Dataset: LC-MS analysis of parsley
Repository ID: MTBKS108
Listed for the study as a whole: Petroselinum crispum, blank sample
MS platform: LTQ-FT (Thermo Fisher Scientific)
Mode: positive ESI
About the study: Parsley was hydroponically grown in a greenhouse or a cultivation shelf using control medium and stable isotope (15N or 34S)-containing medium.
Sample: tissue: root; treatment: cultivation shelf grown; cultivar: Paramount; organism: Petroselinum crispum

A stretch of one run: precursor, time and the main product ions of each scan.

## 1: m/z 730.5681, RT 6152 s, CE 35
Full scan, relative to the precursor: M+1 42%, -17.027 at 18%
ions = [(226.2142,6),(239.2682,7),(296.2592,8),(465.3331,22),(477.3996,9),(495.6627,12),(509.6994,10),(515.3474,8),(517.6823,8),(530.2232,26),(531.3718,9),(547.6951,18),(555.7486,16),(591.3788,8),(633.7261,10),(642.4960,15),(644.7678,21),(652.6594,15),(657.8210,6),(667.8904,6),(669.0661,11),(671.8066,10),(684.8557,9),(687.3057,15),(691.4881,7),(702.6502,37),(711.1971,11),(712.7972,100)]

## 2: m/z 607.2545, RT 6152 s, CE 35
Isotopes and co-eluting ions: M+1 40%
ions = [(487.3961,4),(519.3811,14),(520.4557,5),(547.3798,100),(548.3918,39),(551.4554,4),(579.4111,97),(580.4431,40),(589.3964,8)]

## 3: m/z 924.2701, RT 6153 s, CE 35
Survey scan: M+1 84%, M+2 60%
ions = [(354.3522,18),(443.4448,11),(529.6187,34),(531.2799,18),(537.4966,21),(551.5597,23),(557.3229,13),(559.7999,19),(573.4117,17),(575.6205,22),(593.4359,13),(599.7393,14),(607.5687,14),(638.5757,18),(665.2795,15),(713.5480,19),(724.5479,23),(741.5082,14),(761.7267,14),(787.0330,14),(801.5650,18),(803.6454,100),(804.7608,25),(850.8916,19),(860.7370,26),(887.4617,15),(905.5364,81),(906.8056,36)]

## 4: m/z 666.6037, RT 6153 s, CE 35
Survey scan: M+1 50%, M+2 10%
ions = [(211.8526,14),(263.0344,10),(267.1375,6),(283.2253,14),(290.8659,9),(301.1027,8),(311.2902,9),(341.2372,26),(421.3318,8),(449.1370,13),(457.7419,21),(473.5567,9),(489.5723,8),(509.1253,8),(520.7511,10),(542.2007,7),(553.4174,11),(579.9467,8),(609.7542,43),(611.5471,12),(613.6324,7),(625.7610,32),(631.4815,32),(639.7882,10),(643.2207,12),(648.6627,92),(649.6402,100),(650.8777,38)]

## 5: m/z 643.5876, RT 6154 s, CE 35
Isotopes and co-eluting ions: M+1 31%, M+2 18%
ions = [(282.2216,8),(334.0878,8),(370.6663,8),(376.2908,11),(397.0620,8),(412.8209,7),(414.9493,8),(433.2756,9),(457.4830,8),(469.2733,8),(503.3932,13),(537.5409,7),(543.6790,7),(555.8215,9),(557.5142,7),(561.3640,9),(583.6041,8),(585.6686,16),(594.6038,8),(597.1768,14),(599.6758,16),(611.1121,8),(611.7153,7),(614.6534,7),(615.7259,9),(624.5648,24),(625.5331,100),(626.7019,14)]

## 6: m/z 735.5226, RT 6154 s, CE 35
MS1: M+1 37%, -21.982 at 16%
ions = [(329.2438,12),(331.4004,44),(389.2856,70),(447.3209,80),(448.4157,25),(485.3762,23),(502.9557,10),(504.8924,10),(505.5074,88),(506.6037,25),(543.5019,41),(544.6556,10),(559.5220,12),(560.5939,15),(561.6203,17),(563.4866,100),(564.6088,36),(601.5245,19),(603.3916,10),(617.5722,12),(621.5768,82),(622.5770,49),(659.6573,42),(677.6379,29),(679.6760,24),(717.2701,22),(718.1498,15),(718.8700,9)]

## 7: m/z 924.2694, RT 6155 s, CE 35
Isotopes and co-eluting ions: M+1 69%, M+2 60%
ions = [(343.4244,19),(428.1871,12),(445.6860,13),(455.5576,14),(474.4594,13),(491.4937,28),(517.5897,19),(529.7567,16),(559.6843,17),(575.7199,13),(579.5464,13),(597.7197,22),(625.4086,17),(639.6192,13),(672.3513,14),(727.7645,18),(731.5196,25),(771.2706,13),(795.6407,29),(803.3885,62),(803.9984,32),(863.8104,17),(865.3232,16),(869.9498,23),(889.1166,13),(891.8611,34),(905.8134,100),(906.8729,29)]

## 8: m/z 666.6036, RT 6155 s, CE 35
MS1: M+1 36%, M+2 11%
ions = [(218.2515,9),(289.0990,9),(301.3458,13),(303.1544,7),(311.3509,14),(334.1868,14),(335.3859,12),(354.9064,7),(389.7859,8),(395.4728,11),(417.2852,8),(430.2520,8),(452.3582,7),(493.6564,10),(495.7989,7),(537.3199,10),(555.4734,22),(565.5084,9),(579.3804,19),(583.3419,10),(609.4045,14),(611.6813,10),(631.5588,7),(639.6215,18),(648.7505,100),(649.6207,96),(650.6380,26),(658.3525,12)]

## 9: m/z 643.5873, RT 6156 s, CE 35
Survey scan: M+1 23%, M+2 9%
ions = [(286.9420,10),(390.2855,9),(391.3677,13),(415.3817,10),(455.5021,8),(478.4639,8),(487.3754,9),(491.7292,7),(497.2917,7),(529.2446,8),(543.6698,15),(555.5635,8),(559.6590,15),(571.6059,11),(581.6873,14),(584.3251,9),(585.4094,31),(586.5626,10),(596.6559,8),(597.7168,6),(599.7598,23),(606.2348,9),(611.5193,19),(614.4625,9),(615.6401,19),(624.5742,48),(625.6408,100),(626.6307,12)]

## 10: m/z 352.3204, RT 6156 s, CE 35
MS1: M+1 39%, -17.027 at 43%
ions = [(334.2351,9),(335.3135,100)]

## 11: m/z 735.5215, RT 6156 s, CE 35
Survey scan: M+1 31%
ions = [(331.2775,11),(390.4501,6),(447.4376,69),(448.4971,12),(485.3753,22),(501.5947,10),(504.6938,19),(505.5381,67),(506.6080,20),(543.5674,31),(544.5040,10),(551.7563,6),(560.6204,11),(561.5682,8),(563.5196,100),(564.5557,27),(601.6448,26),(617.5418,7),(619.8649,8),(621.6373,72),(622.6628,30),(659.6969,33),(677.6325,18),(678.6712,6),(679.7141,9),(707.3501,9),(716.8804,12),(717.7678,25)]

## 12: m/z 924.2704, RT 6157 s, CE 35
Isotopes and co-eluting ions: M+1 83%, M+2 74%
ions = [(353.3249,24),(355.0973,35),(369.2830,18),(380.3097,26),(429.0479,30),(444.8555,25),(453.2762,30),(460.5008,19),(509.1769,22),(699.8399,17),(785.4676,22),(803.7994,22),(804.6471,63),(811.7971,17),(835.6696,26),(837.2325,23),(837.8969,21),(850.2031,18),(864.8641,29),(866.8875,37),(878.6762,21),(879.6246,34),(887.6885,19),(888.7532,34),(892.4011,18),(895.9559,25),(906.6890,100),(907.7784,46)]

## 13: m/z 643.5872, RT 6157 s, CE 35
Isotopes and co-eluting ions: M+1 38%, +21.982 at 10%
ions = [(297.0663,10),(373.2677,11),(392.4679,9),(428.2990,14),(433.3311,11),(455.4116,15),(467.4430,10),(491.7131,11),(497.3533,14),(505.4018,9),(514.6161,9),(516.0244,9),(555.4951,18),(559.5549,8),(567.3560,14),(571.7392,14),(583.6755,21),(585.5847,66),(594.7496,10),(596.7227,10),(597.7798,9),(599.5730,22),(607.7971,12),(611.4277,24),(614.7377,12),(624.7382,59),(625.5154,100),(626.7687,18)]

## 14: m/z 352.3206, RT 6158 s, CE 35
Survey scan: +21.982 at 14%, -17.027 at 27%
ions = [(317.2846,7),(335.2209,100)]

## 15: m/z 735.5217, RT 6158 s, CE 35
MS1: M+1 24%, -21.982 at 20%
ions = [(331.2490,20),(385.3755,15),(427.3892,10),(445.4841,10),(447.4481,62),(448.5138,13),(485.7530,15),(501.5268,9),(502.6909,9),(505.4280,80),(506.5585,17),(543.6507,35),(559.6124,14),(560.5289,8),(561.5964,17),(563.5159,92),(564.5126,29),(601.5961,25),(602.5351,13),(621.5632,100),(622.6108,15),(659.7644,38),(660.5875,12),(661.6765,8),(677.5640,26),(678.9138,8),(679.6124,23),(717.6967,13)]

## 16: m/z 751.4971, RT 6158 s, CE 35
ions = [(225.1490,31),(290.2271,26),(321.3452,22),(338.3384,20),(378.3975,25),(381.1407,21),(410.8018,21),(454.9067,28),(475.3214,27),(480.8128,18),(509.3146,24),(511.1644,21),(525.6544,28),(552.4476,28),(565.4755,32),(569.3699,47),(570.5079,22),(631.7838,28),(632.8243,19),(653.5566,36),(663.5441,28),(692.0510,29),(693.6047,28),(705.0475,34),(707.3550,55),(723.8281,38),(733.4603,100),(734.1177,33)]

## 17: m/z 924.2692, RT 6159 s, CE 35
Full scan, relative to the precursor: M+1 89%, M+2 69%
ions = [(349.3854,36),(353.2946,39),(355.2683,70),(429.0680,61),(491.9995,33),(539.2541,25),(559.6929,25),(577.3419,32),(578.1516,23),(594.4886,39),(637.5954,23),(656.0400,27),(682.8540,29),(697.9111,35),(735.8051,35),(756.7552,32),(780.4473,24),(804.8039,43),(810.5715,29),(832.9418,23),(843.7540,51),(860.7881,34),(865.8072,48),(867.1059,46),(880.9285,33),(882.3918,23),(888.7335,41),(906.5896,100)]

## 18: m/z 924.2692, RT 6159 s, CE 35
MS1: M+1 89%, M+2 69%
ions = [(347.1987,16),(356.2810,17),(422.1108,21),(429.0663,75),(431.4326,21),(471.4603,19),(490.7148,26),(491.5511,16),(585.3401,22),(620.7133,17),(629.5008,22),(649.1678,18),(650.4098,18),(663.6474,16),(697.4697,21),(742.5697,27),(755.9485,16),(805.6613,38),(863.7701,28),(865.7590,46),(868.1601,19),(869.6866,39),(883.1590,17),(889.3897,91),(890.0275,47),(893.6544,16),(907.7519,100),(908.5976,16)]

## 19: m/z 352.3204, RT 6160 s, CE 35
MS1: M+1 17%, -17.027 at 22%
ions = [(317.3661,6),(335.2262,100)]

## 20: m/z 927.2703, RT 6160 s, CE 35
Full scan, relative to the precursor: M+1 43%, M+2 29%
ions = [(266.9627,21),(328.0646,16),(356.1609,22),(424.5156,17),(481.2509,19),(524.5870,22),(559.3789,20),(560.3701,22),(568.7949,17),(588.3521,20),(621.5610,27),(625.3604,17),(650.4603,24),(698.0759,20),(795.1299,21),(799.2266,30),(827.9301,17),(828.7834,29),(853.3563,17),(866.8262,21),(869.6580,26),(876.3923,17),(883.3143,29),(884.1320,20),(890.4602,28),(892.7843,20),(908.7448,100),(910.0535,45)]

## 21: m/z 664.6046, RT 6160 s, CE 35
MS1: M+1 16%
ions = [(496.4017,6),(498.9007,6),(551.4230,10),(552.4718,39),(608.3517,100),(646.7104,29),(647.6558,5)]

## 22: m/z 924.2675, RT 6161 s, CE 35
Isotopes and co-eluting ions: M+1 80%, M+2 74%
ions = [(353.3975,37),(355.3024,24),(429.1967,55),(491.1843,24),(492.4736,31),(518.8787,15),(537.4361,30),(559.6134,18),(565.3212,18),(581.8043,23),(593.5428,17),(608.5837,19),(668.7526,28),(786.7274,27),(794.7796,27),(803.7795,53),(804.8141,44),(838.0884,16),(865.9794,17),(867.0922,17),(867.8763,19),(878.8365,24),(879.8886,25),(880.7565,16),(888.4781,65),(889.1674,16),(906.6895,100),(907.8677,27)]

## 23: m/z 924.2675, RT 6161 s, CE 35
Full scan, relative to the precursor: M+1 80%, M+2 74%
ions = [(342.2142,38),(355.3296,34),(356.0826,26),(425.1589,23),(429.4112,29),(430.1514,21),(491.8887,24),(503.2336,31),(595.5452,25),(604.3912,33),(643.3336,22),(667.5283,21),(670.2935,22),(681.5054,22),(697.7844,33),(700.7944,21),(727.0630,25),(737.7853,28),(745.8539,22),(803.8536,23),(805.4623,37),(837.7736,23),(839.6116,25),(851.8992,29),(867.3199,36),(881.8608,32),(889.7000,80),(908.0303,100)]

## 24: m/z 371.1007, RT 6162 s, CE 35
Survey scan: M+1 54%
ions = [(138.9027,5),(197.0904,6),(216.8636,6),(229.0058,4),(235.2263,4),(238.8848,7),(251.2340,4),(257.3199,9),(259.1369,7),(272.1380,6),(273.2064,4),(283.1340,7),(286.3174,15),(296.9850,6),(298.9771,11),(312.1547,6),(313.2942,6),(314.3272,16),(325.1356,12),(326.1706,5),(328.2681,14),(339.3615,6),(341.3986,5),(342.8675,4),(352.3426,73),(353.2686,66),(355.2003,100),(356.2576,13)]

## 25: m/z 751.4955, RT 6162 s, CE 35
ions = [(289.1402,15),(333.3770,16),(349.4215,27),(391.1469,18),(406.3566,22),(421.4974,17),(425.1384,37),(447.2770,16),(481.4197,18),(509.2926,40),(511.3090,33),(521.5912,30),(574.6401,20),(575.6472,20),(597.0462,15),(607.6090,19),(631.4581,19),(634.7048,16),(649.7485,17),(663.3997,100),(673.7643,25),(681.6588,18),(690.6321,16),(692.6415,17),(694.3350,15),(715.7431,16),(732.7095,79),(733.5142,57)]

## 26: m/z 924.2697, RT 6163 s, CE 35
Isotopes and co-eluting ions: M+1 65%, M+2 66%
ions = [(279.7845,25),(293.2537,21),(429.8824,74),(491.8109,25),(505.1741,27),(561.3933,45),(580.3604,22),(605.4819,36),(607.4442,25),(633.5284,25),(654.5688,32),(671.1139,25),(711.6468,31),(721.5499,33),(747.8270,20),(759.1785,28),(803.8160,36),(825.7341,26),(827.6483,27),(864.1044,72),(865.8586,49),(867.6746,37),(869.4371,22),(889.5047,57),(890.1872,32),(907.2286,100),(908.2453,85),(909.9320,37)]

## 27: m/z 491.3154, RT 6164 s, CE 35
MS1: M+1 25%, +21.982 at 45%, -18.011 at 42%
ions = [(222.9274,8),(254.9100,6),(264.2157,6),(285.0705,7),(296.8209,7),(307.2200,7),(308.1710,7),(349.3924,8),(353.3557,29),(361.2604,13),(365.0212,12),(391.4083,14),(403.2574,15),(405.6829,8),(406.3927,7),(407.4909,10),(416.8935,11),(429.7168,10),(431.4945,27),(433.4098,42),(444.8188,15),(449.3923,8),(455.5234,15),(459.2264,24),(462.5257,10),(472.4403,51),(473.3675,100),(482.0510,7)]

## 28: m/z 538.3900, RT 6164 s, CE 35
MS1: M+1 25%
ions = [(208.1549,7),(266.1090,7),(297.0296,7),(299.3321,44),(309.2755,12),(327.2095,12),(330.3328,6),(365.0529,6),(384.4688,6),(393.4255,8),(401.4293,6),(404.0945,12),(421.4382,10),(425.4560,10),(455.5008,14),(466.3609,5),(475.2611,6),(477.5360,8),(479.6524,7),(485.5251,7),(490.2701,5),(496.3604,9),(510.5295,17),(511.4667,6),(519.4660,46),(520.5757,100),(521.5208,18),(522.6609,7)]

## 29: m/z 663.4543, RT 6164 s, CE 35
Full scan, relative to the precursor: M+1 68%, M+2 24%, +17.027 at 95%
ions = [(495.4660,12),(497.5411,18),(498.2599,9),(551.3672,41),(607.4764,100),(644.5779,8),(645.6592,4),(653.9172,4)]

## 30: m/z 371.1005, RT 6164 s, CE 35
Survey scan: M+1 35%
ions = [(117.8765,7),(186.8961,10),(199.0840,8),(242.8295,11),(255.3176,11),(258.2037,14),(259.2181,13),(283.0848,8),(285.2013,12),(286.3097,16),(297.1492,11),(301.1440,6),(307.1523,7),(309.1889,17),(311.1808,12),(313.2237,6),(314.3309,22),(315.3571,6),(323.2362,6),(324.8803,18),(328.2569,10),(329.1390,11),(341.2278,6),(342.4237,12),(343.3689,19),(352.3632,71),(353.2592,66),(355.2055,100)]

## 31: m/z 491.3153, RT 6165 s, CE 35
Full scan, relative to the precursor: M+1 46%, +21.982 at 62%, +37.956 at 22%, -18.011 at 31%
ions = [(225.2112,7),(239.0720,13),(253.0803,10),(261.1685,7),(267.2145,8),(335.1382,6),(345.2497,8),(353.1743,23),(377.3922,9),(391.2345,6),(393.3398,16),(403.1808,26),(406.2689,7),(407.3047,8),(417.4218,12),(419.4477,7),(431.3831,30),(432.4257,22),(433.4605,42),(447.4636,10),(449.7367,12),(455.4046,12),(459.3665,10),(461.4386,8),(463.4647,9),(472.5773,59),(473.5792,100),(474.4669,9)]

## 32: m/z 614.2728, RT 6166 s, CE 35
ions = [(282.3261,17),(295.3678,9),(323.2219,9),(363.2787,9),(379.4156,9),(385.3952,11),(387.3763,9),(431.5111,10),(441.3251,13),(449.2640,10),(483.3733,15),(510.9526,12),(515.5425,13),(522.5405,9),(525.2027,11),(539.3345,11),(541.2388,11),(551.4465,13),(556.4604,10),(567.6187,39),(568.5397,16),(569.5414,26),(581.3700,10),(585.5923,11),(586.6401,13),(595.4423,100),(596.4788,45),(597.5391,59)]

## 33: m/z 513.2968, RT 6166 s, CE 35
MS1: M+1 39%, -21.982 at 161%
ions = [(379.3135,100),(494.5214,11),(495.4410,4)]

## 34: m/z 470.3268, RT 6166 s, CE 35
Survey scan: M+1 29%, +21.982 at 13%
ions = [(269.2015,17),(297.1118,100),(407.2737,38),(424.4126,6),(451.3564,8),(452.4829,7)]

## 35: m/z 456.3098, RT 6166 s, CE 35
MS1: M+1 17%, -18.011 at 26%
ions = [(202.1773,11),(203.1054,14),(211.0564,9),(219.1782,8),(229.0130,11),(267.1884,8),(286.2774,10),(297.1801,63),(313.3620,7),(315.2238,16),(357.2220,10),(358.3738,8),(367.1935,8),(375.3472,8),(385.4528,8),(392.7014,8),(393.4043,10),(398.4086,8),(399.3272,16),(406.3875,16),(407.3158,100),(409.3358,8),(410.3243,17),(411.4254,8),(423.3062,55),(424.3159,75),(425.3473,33),(437.4200,87)]

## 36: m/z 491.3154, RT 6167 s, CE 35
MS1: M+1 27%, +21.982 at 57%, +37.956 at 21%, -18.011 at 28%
ions = [(221.2510,8),(257.2729,10),(271.0036,9),(277.2218,8),(306.9247,17),(319.3785,8),(347.3754,8),(353.2914,19),(357.4235,15),(359.4302,11),(387.3817,9),(391.2430,20),(393.3739,8),(403.3821,35),(417.3907,13),(419.2310,15),(427.2453,10),(429.1095,14),(430.3074,15),(431.4805,43),(433.3191,67),(435.3410,10),(445.0143,14),(455.4382,24),(462.4328,18),(472.4702,61),(473.5544,100),(474.3346,19)]

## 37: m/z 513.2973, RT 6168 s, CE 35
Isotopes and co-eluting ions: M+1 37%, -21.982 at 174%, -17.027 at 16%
ions = [(379.2818,100),(494.4611,8),(495.4480,4)]

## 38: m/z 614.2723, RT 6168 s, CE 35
ions = [(303.0782,7),(323.2500,7),(377.1154,8),(389.1633,7),(395.3263,9),(401.6815,9),(404.2990,9),(415.3763,8),(424.3411,7),(447.4901,9),(485.4006,8),(512.8668,7),(520.6357,7),(525.6255,7),(539.4182,11),(553.2369,9),(555.3231,24),(556.4502,10),(564.3063,18),(567.6907,45),(568.5275,19),(572.3996,7),(577.2714,7),(583.5809,7),(586.6153,25),(595.4332,100),(596.4480,66),(597.5036,26)]

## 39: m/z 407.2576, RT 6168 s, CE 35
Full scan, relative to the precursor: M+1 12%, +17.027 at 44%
ions = [(159.1736,5),(161.1470,5),(163.1650,6),(179.0330,5),(183.0348,4),(225.1529,4),(227.1611,10),(229.1579,17),(239.1675,5),(247.1459,5),(253.2685,8),(265.1198,12),(275.2117,5),(277.2834,5),(297.1257,8),(299.2488,10),(309.3337,6),(313.2474,9),(315.3110,5),(333.3550,5),(337.2973,5),(349.3441,6),(351.3113,15),(361.3254,19),(371.3683,8),(379.2870,100),(389.2779,72)]

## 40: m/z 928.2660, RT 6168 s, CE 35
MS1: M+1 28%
ions = [(265.0541,16),(361.1873,23),(428.8083,21),(431.4371,13),(490.4241,14),(539.5837,13),(587.6940,16),(597.5998,16),(601.5085,15),(642.1220,27),(645.3494,22),(675.2301,16),(725.5012,15),(756.0381,19),(759.8315,17),(764.0906,18),(831.0413,20),(839.8260,31),(846.9079,14),(849.1437,38),(867.9038,42),(869.9831,22),(870.9743,13),(883.4424,22),(891.4144,31),(892.0408,21),(909.7190,100),(911.0038,43)]

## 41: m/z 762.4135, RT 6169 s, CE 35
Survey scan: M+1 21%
ions = [(225.2133,15),(350.3317,23),(364.3245,25),(376.3524,9),(378.3600,11),(391.1334,10),(392.2771,100),(409.2366,9),(417.4061,9),(433.3693,9),(443.4078,14),(461.3662,26),(489.2391,7),(500.5192,18),(507.4666,7),(517.2521,13),(518.4788,27),(519.3109,8),(535.3387,17),(536.5244,15),(592.4570,16),(594.4484,7),(610.4614,77),(641.7149,8),(669.5361,14),(687.5362,100),(744.1158,24),(744.7382,37)]

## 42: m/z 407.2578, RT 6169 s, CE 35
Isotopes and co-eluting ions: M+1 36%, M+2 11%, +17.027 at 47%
ions = [(161.1598,7),(163.1121,5),(199.1253,4),(227.1517,10),(229.0825,14),(247.1860,5),(253.3096,6),(255.1463,5),(265.2119,11),(267.2455,4),(275.2338,4),(297.2053,8),(299.2179,10),(313.2451,9),(315.1742,4),(323.2608,5),(349.3282,5),(351.2584,14),(361.3034,17),(379.2573,100),(388.3309,5),(389.3463,48)]

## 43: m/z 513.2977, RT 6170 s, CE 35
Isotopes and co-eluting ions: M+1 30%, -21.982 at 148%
ions = [(379.3041,100),(425.4941,5),(455.4207,6),(480.7272,4),(495.5264,6)]

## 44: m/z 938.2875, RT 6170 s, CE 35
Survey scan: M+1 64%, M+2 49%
ions = [(341.2165,9),(412.1650,13),(417.2422,53),(427.3965,18),(431.1564,43),(449.3911,25),(499.3944,8),(577.5875,11),(591.4713,9),(675.6174,19),(689.6707,33),(723.4906,18),(724.3127,9),(791.9598,16),(809.5275,9),(815.0183,8),(835.8711,10),(837.7689,19),(839.8983,9),(863.7580,13),(876.6426,13),(877.6248,21),(878.8012,21),(891.8960,19),(894.0801,12),(894.7499,12),(901.3315,9),(919.8199,100)]

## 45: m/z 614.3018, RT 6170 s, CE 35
ions = [(367.1668,5),(373.3785,6),(427.4940,6),(453.4756,5),(463.5532,6),(469.5568,8),(497.2946,6),(510.9122,10),(512.3430,8),(523.3917,5),(525.2322,13),(539.5597,15),(553.5099,25),(554.6512,13),(555.4630,12),(556.3763,5),(557.6075,7),(564.4279,5),(567.6216,19),(568.5232,20),(569.5635,6),(577.5907,5),(581.3550,5),(585.4821,6),(586.2322,7),(595.5077,100),(596.5473,47),(597.5472,23)]

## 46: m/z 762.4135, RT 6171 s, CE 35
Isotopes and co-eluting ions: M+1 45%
ions = [(225.1879,8),(308.3336,6),(350.0206,16),(363.4435,6),(364.3941,8),(374.1727,9),(392.2874,100),(394.4160,6),(409.4172,5),(433.4243,11),(461.4253,22),(499.8403,11),(500.5007,20),(507.4454,7),(516.7979,6),(518.4238,24),(535.2181,11),(536.3192,6),(544.3544,9),(561.2653,6),(584.3799,7),(592.5070,11),(610.3896,48),(659.4431,8),(669.4474,11),(687.4523,49),(743.8451,9),(744.5308,49)]

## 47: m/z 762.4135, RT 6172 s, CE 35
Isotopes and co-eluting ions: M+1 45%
ions = [(347.2696,9),(350.4094,10),(364.3614,9),(375.2202,9),(392.2245,100),(393.3399,43),(410.3854,11),(416.3514,9),(435.4278,8),(461.4568,21),(462.4553,10),(465.1595,8),(500.3773,14),(501.5189,12),(517.4879,13),(518.5303,24),(519.5162,14),(535.3706,10),(536.5100,19),(592.2131,14),(593.4927,9),(610.4861,45),(611.5018,20),(670.2754,8),(687.4831,34),(688.5246,42),(744.4599,24),(745.5366,53)]

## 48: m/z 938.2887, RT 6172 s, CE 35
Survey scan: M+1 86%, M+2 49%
ions = [(353.3499,16),(417.2562,99),(418.3483,15),(431.0233,40),(435.2971,27),(482.3541,16),(485.8690,15),(559.4755,20),(565.2508,16),(625.6454,27),(685.2094,33),(705.5853,23),(707.8060,15),(745.6099,15),(757.4813,18),(821.6496,16),(846.0212,18),(849.3575,13),(850.0677,18),(868.1179,14),(877.3923,56),(892.8148,14),(895.2405,21),(901.7691,21),(916.2416,16),(919.7518,100),(920.6918,22),(921.3127,17)]

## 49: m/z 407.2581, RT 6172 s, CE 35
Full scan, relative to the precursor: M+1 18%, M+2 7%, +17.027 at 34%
ions = [(161.0387,6),(163.1320,4),(199.0364,4),(201.1129,5),(227.1863,11),(229.2088,15),(239.2256,4),(247.2014,7),(253.2064,6),(255.1771,4),(265.1107,9),(269.1479,6),(285.2216,4),(297.2796,6),(299.2986,9),(313.2666,7),(323.2887,4),(333.3608,5),(347.3667,5),(349.4000,4),(351.2932,16),(361.3913,19),(371.3360,4),(379.2960,100),(389.3473,48)]

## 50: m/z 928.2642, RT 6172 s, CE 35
ions = [(261.1313,17),(343.0979,18),(405.3422,19),(419.4388,21),(625.9631,27),(657.6765,20),(659.5372,14),(669.6265,27),(681.7337,17),(733.6524,19),(741.4883,45),(742.4599,13),(745.6782,29),(824.9782,14),(825.6511,35),(840.0312,51),(866.7066,27),(867.6342,75),(878.8525,15),(880.3774,14),(883.3583,20),(884.1352,16),(891.9797,23),(895.7541,23),(897.9366,45),(909.1031,56),(910.0726,100),(910.9636,38)]

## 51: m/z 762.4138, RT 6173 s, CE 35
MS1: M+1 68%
ions = [(225.1532,7),(332.1935,6),(364.3842,15),(374.3890,9),(378.3356,7),(392.3398,100),(410.3320,7),(433.3912,14),(443.4316,12),(461.4145,20),(499.7551,6),(500.5211,12),(516.9575,9),(518.5510,20),(535.3668,9),(536.5768,9),(544.3508,15),(576.3325,7),(592.4344,13),(610.5222,51),(641.6216,8),(659.5513,13),(669.4490,19),(687.5027,55),(719.8718,7),(726.5745,8),(743.8046,6),(744.6785,49)]
